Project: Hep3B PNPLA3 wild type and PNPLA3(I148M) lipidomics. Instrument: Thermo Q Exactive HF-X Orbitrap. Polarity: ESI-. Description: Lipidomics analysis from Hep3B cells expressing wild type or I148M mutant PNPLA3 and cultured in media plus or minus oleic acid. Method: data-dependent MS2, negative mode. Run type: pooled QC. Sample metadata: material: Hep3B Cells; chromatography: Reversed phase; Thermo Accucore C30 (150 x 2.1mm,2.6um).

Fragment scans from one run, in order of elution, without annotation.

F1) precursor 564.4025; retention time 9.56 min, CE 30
#m/z,Relative intensity
62.965,0.10
180.006,0.10
210.751,1.00
210.766,0.26
210.776,0.16
283.851,0.12
302.834,0.31
334.855,0.11
367.358,0.37
458.215,0.12

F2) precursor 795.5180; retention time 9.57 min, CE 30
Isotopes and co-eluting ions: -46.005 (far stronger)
#m/z,Relative intensity
65.091,0.26
74.044,0.28
77.926,0.30
78.001,0.27
85.877,0.26
94.081,0.32
104.923,0.25
110.921,0.28
112.984,0.32
121.160,0.28
214.945,1.00
214.956,0.36
277.926,0.24
280.904,0.27
302.831,0.44
407.231,0.28
415.194,0.28
743.054,0.29

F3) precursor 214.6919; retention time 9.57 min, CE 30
#m/z,Relative intensity
62.058,1.00
115.066,0.53
133.014,0.59
159.124,0.53
168.998,0.53
200.856,0.63

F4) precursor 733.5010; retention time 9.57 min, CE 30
#m/z,Relative intensity
62.057,0.32
201.872,0.29
218.079,0.37
221.829,0.30
302.822,1.00
325.255,0.34
351.005,0.37
371.999,0.29
441.875,0.31
475.888,0.31
715.517,0.33

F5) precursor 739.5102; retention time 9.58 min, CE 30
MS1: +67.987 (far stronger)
#m/z,Relative intensity
57.002,0.10
196.001,0.10
210.758,1.00
210.777,0.16
284.866,0.10
302.822,0.17
302.839,0.14
385.709,0.10
388.695,0.11
704.883,0.10

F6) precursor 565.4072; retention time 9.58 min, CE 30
#m/z,Relative intensity
53.910,0.62
67.916,0.61
84.919,0.54
127.857,0.51
156.029,0.56
185.183,0.56
257.908,0.61
292.709,0.59
302.828,1.00
350.091,0.59
368.361,0.98
377.039,0.63

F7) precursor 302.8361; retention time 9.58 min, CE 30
#m/z,Relative intensity
55.033,0.28
69.927,0.28
110.128,0.27
112.099,0.27
214.943,1.00
227.218,0.28
267.222,0.27
279.089,0.27

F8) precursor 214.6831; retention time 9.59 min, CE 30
#m/z,Relative intensity
50.364,0.66
50.665,0.71
50.805,0.61
57.599,0.69
58.490,0.67
62.079,1.00
68.220,0.73
83.814,0.62
98.168,0.58
104.443,0.69
110.726,0.74
112.701,0.68
112.829,0.65
159.970,0.61
165.501,0.70
179.492,0.61
183.474,0.68

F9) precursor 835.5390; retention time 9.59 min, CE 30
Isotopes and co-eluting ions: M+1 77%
#m/z,Relative intensity
61.951,0.28
136.988,0.26
214.996,1.00
215.007,0.42
374.131,0.32
377.456,0.36
392.664,0.30
393.213,0.31
466.106,0.30
750.343,0.31

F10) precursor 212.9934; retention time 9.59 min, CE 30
#m/z,Relative intensity
52.968,0.03
63.049,0.03
118.894,0.04
118.923,0.09
165.157,0.03
166.993,0.04
168.989,1.00

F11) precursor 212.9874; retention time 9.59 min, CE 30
#m/z,Relative intensity
87.070,0.03
112.985,0.07
116.118,0.03
118.923,0.06
168.989,1.00

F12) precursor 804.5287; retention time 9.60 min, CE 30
#m/z,Relative intensity
62.086,0.40
173.976,0.28
199.831,0.30
302.821,1.00
302.841,0.62
597.480,0.38
697.103,0.36
703.212,0.63
763.904,0.34

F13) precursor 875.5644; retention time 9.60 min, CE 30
#m/z,Relative intensity
62.052,0.28
68.915,0.23
90.016,0.24
109.121,0.26
142.187,0.24
190.965,0.28
211.050,0.27
302.823,1.00
401.362,0.28
403.394,0.28
462.671,0.26
528.996,0.34
581.827,0.31
639.966,0.30
693.637,0.27

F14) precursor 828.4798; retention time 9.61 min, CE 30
#m/z,Relative intensity
62.062,0.23
62.066,0.47
120.107,0.22
167.921,0.21
168.217,0.23
199.832,0.22
286.255,0.24
302.828,1.00
308.688,0.26
333.353,0.22
373.213,0.29
464.391,0.30
519.328,0.23
610.702,0.26
701.626,0.35

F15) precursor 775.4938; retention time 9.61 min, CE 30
#m/z,Relative intensity
62.065,0.04
68.052,0.03
102.061,0.03
147.121,0.03
165.124,0.03
168.043,0.04
195.766,0.03
253.217,1.00
254.220,0.65
302.820,0.06
302.842,0.07
605.020,0.03
654.961,0.04

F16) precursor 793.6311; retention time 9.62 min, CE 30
#m/z,Relative intensity
72.017,0.35
84.891,0.33
112.985,0.44
138.167,0.30
209.169,0.30
214.942,1.00
214.955,0.64
302.838,0.39
446.486,0.38
460.684,0.33
460.801,0.33
581.429,0.34

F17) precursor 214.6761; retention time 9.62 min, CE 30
#m/z,Relative intensity
61.093,0.97
209.968,1.00

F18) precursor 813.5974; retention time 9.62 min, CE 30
#m/z,Relative intensity
62.086,0.22
100.016,0.17
112.984,0.78
123.891,0.17
210.042,0.19
302.830,1.00
349.812,0.20
457.040,0.18
761.721,0.21

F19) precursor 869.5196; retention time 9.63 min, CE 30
#m/z,Relative intensity
62.052,0.39
70.072,0.25
91.996,0.23
124.154,0.25
231.885,0.24
243.723,0.24
302.832,1.00
449.317,0.26
543.457,0.27
615.300,0.24
654.721,0.27

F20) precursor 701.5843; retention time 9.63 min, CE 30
#m/z,Relative intensity
61.999,0.57
69.971,0.41
88.926,0.45
202.835,0.52
302.823,1.00
302.841,0.48
326.735,0.57
355.139,0.52
403.047,0.55

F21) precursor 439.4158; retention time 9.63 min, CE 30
#m/z,Relative intensity
61.999,0.67
141.946,0.45
197.170,0.48
302.836,1.00
344.910,0.49

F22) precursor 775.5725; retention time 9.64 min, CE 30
#m/z,Relative intensity
59.084,0.04
62.066,0.03
107.068,0.03
202.808,0.04
232.267,0.04
253.217,1.00
254.220,0.56
293.760,0.05
293.981,0.04
302.836,0.15
304.020,0.03

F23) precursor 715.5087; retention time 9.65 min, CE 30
#m/z,Relative intensity
118.923,0.16
122.965,0.13
202.996,0.13
215.014,0.50
217.044,0.14
253.217,1.00
254.220,0.65
287.051,0.13
451.726,0.16
510.195,0.14

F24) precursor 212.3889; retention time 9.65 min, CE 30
#m/z,Relative intensity
62.064,0.05
65.046,0.04
87.960,0.04
94.067,0.04
118.923,0.10
165.956,0.05
166.993,0.04
168.989,1.00
188.902,0.04

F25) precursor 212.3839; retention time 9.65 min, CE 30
#m/z,Relative intensity
60.080,0.04
65.980,0.05
73.916,0.05
118.923,0.10
168.989,1.00
169.193,0.04
210.042,0.04
210.855,0.05

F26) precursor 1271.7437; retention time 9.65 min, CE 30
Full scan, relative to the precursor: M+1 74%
#m/z,Relative intensity
113.023,0.43
138.174,0.23
143.034,0.28
151.097,0.26
161.045,0.42
179.054,0.24
302.821,1.00
302.845,0.59
323.934,0.25
365.307,0.29
429.000,0.26
485.178,0.24
534.237,0.24
620.718,0.26
710.307,0.48
710.384,0.37
949.525,0.28
1134.033,0.31

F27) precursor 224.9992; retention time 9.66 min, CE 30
#m/z,Relative intensity
62.074,0.24
95.027,0.17
111.005,1.00
130.991,0.39
163.887,0.22
181.008,0.48
224.999,0.89

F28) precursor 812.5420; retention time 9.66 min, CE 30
#m/z,Relative intensity
65.037,0.42
234.057,0.41
302.818,0.70
302.840,1.00
358.753,0.42
363.164,0.45
702.066,0.65

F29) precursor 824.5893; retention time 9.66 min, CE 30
#m/z,Relative intensity
98.064,0.04
154.034,0.04
168.042,0.04
178.157,0.04
184.110,0.04
214.254,0.06
214.265,0.12
224.069,0.05
253.217,0.60
259.243,0.13
302.830,0.06
303.233,1.00
478.293,0.07
598.646,0.06

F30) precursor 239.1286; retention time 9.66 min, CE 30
#m/z,Relative intensity
74.924,0.18
102.956,0.20
122.112,0.16
152.042,0.18
168.128,0.17
195.139,0.35
214.241,0.17
214.254,0.67
223.028,1.00

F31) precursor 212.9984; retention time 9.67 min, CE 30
#m/z,Relative intensity
62.058,0.04
70.005,0.03
74.085,0.03
112.985,0.04
118.923,0.05
168.989,1.00

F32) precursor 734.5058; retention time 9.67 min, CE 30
#m/z,Relative intensity
60.048,0.46
62.057,0.50
78.932,0.48
91.992,0.55
104.925,0.42
110.873,0.44
129.078,0.45
230.932,0.47
278.829,0.58
293.221,0.62
302.307,0.50
302.820,1.00
302.842,0.74
309.237,0.47
501.307,0.55
592.715,0.54
674.535,0.75

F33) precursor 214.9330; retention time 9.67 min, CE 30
#m/z,Relative intensity
52.251,0.84
52.371,0.83
58.287,0.89
61.965,0.92
64.451,0.73
70.314,0.82
73.316,1.00
73.572,0.82
89.160,0.80
111.170,0.95

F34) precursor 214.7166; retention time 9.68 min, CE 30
#m/z,Relative intensity
52.029,0.60
62.058,1.00
111.877,0.63

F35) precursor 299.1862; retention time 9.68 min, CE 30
#m/z,Relative intensity
61.969,0.28
104.848,0.24
112.984,0.30
129.079,0.21
213.034,1.00
213.047,0.27

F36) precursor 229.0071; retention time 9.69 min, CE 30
#m/z,Relative intensity
68.995,0.14
85.994,0.05
101.944,0.04
112.984,1.00
132.991,0.05
137.981,0.04
170.942,0.06
182.988,0.41
190.211,0.05
214.944,0.10
214.955,0.11

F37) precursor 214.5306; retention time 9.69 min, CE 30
#m/z,Relative intensity
63.896,1.00
115.002,0.89
166.030,1.00

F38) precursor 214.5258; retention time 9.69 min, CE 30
#m/z,Relative intensity
50.992,0.87
51.904,0.91
62.056,1.00
72.088,0.94
123.892,0.82

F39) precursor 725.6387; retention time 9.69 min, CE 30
#m/z,Relative intensity
55.042,0.32
62.055,0.44
121.103,0.50
177.197,0.46
302.818,0.68
302.840,1.00
352.941,0.47
353.297,0.40
356.018,0.42
361.109,0.41
480.226,0.48
701.311,0.76

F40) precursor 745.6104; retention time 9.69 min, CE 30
#m/z,Relative intensity
62.009,0.11
87.056,0.13
114.988,0.10
152.081,0.09
168.042,0.21
211.129,0.24
211.140,1.00
276.232,0.10
281.248,0.20
302.821,0.16
302.839,0.23
685.531,0.33

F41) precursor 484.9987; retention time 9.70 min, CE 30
#m/z,Relative intensity
62.091,0.30
63.021,0.19
105.915,0.22
289.715,0.19
302.833,1.00
398.473,0.20

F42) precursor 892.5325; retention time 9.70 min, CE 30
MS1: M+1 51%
#m/z,Relative intensity
62.069,0.56
81.113,0.32
122.864,0.36
179.123,0.34
219.046,0.32
267.096,0.34
297.982,0.31
302.818,0.67
302.840,1.00
389.148,0.33
546.767,0.40
643.758,0.35
701.691,0.56
701.827,0.44
714.734,0.46
869.629,0.41

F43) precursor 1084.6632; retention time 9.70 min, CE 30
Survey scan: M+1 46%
#m/z,Relative intensity
149.847,0.28
214.943,1.00
225.743,0.21
269.865,0.23
412.445,0.22
474.024,0.27
483.878,0.21
563.519,0.28
644.001,0.23
651.729,0.24
1020.109,0.28

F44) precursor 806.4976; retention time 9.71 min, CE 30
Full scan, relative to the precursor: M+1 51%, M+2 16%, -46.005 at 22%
#m/z,Relative intensity
62.054,0.07
63.048,0.04
78.958,0.14
85.873,0.04
116.094,0.04
152.995,0.52
255.233,1.00
278.864,0.04
302.833,0.18
327.233,0.09
391.225,0.14
409.234,0.08
412.806,0.05
429.229,0.05
505.971,0.04
585.625,0.06
588.893,0.05
612.299,0.04
685.475,0.05
701.830,0.04

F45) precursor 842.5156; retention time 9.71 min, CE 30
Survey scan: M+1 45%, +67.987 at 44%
#m/z,Relative intensity
62.078,0.34
112.985,0.51
114.013,0.28
158.941,0.26
178.113,0.26
263.000,0.22
302.837,1.00
378.812,0.24
593.351,0.28
702.777,0.35
789.260,0.28
798.435,0.26
819.420,0.29

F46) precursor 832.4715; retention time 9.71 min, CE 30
#m/z,Relative intensity
62.077,0.04
78.958,0.12
84.072,0.03
96.969,0.05
127.108,0.03
152.995,0.47
280.724,0.04
281.248,1.00
283.242,0.06
302.822,0.10
302.844,0.06
318.374,0.03
327.233,0.08
334.192,0.04
417.242,0.11
435.252,0.07
702.785,0.06

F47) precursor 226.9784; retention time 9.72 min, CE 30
#m/z,Relative intensity
54.893,0.03
62.056,0.04
68.995,0.22
112.984,1.00
158.978,0.07

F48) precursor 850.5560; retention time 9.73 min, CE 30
#m/z,Relative intensity
85.074,0.29
147.880,0.34
214.942,1.00
253.217,0.40
323.276,0.37
429.663,0.39
605.788,0.38
772.801,0.36

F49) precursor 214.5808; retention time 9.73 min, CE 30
#m/z,Relative intensity
68.955,1.00
70.984,0.98

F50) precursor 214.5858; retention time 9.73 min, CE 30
#m/z,Relative intensity
92.030,0.14
119.077,0.12
150.135,0.12
212.033,1.00

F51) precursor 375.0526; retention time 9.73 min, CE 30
#m/z,Relative intensity
70.029,0.22
77.898,0.22
105.113,0.27
114.011,0.28
148.001,0.26
161.939,0.24
188.832,0.26
193.134,0.33
194.074,0.29
194.084,0.28
214.934,1.00
220.112,0.27
239.878,0.25
329.046,0.28
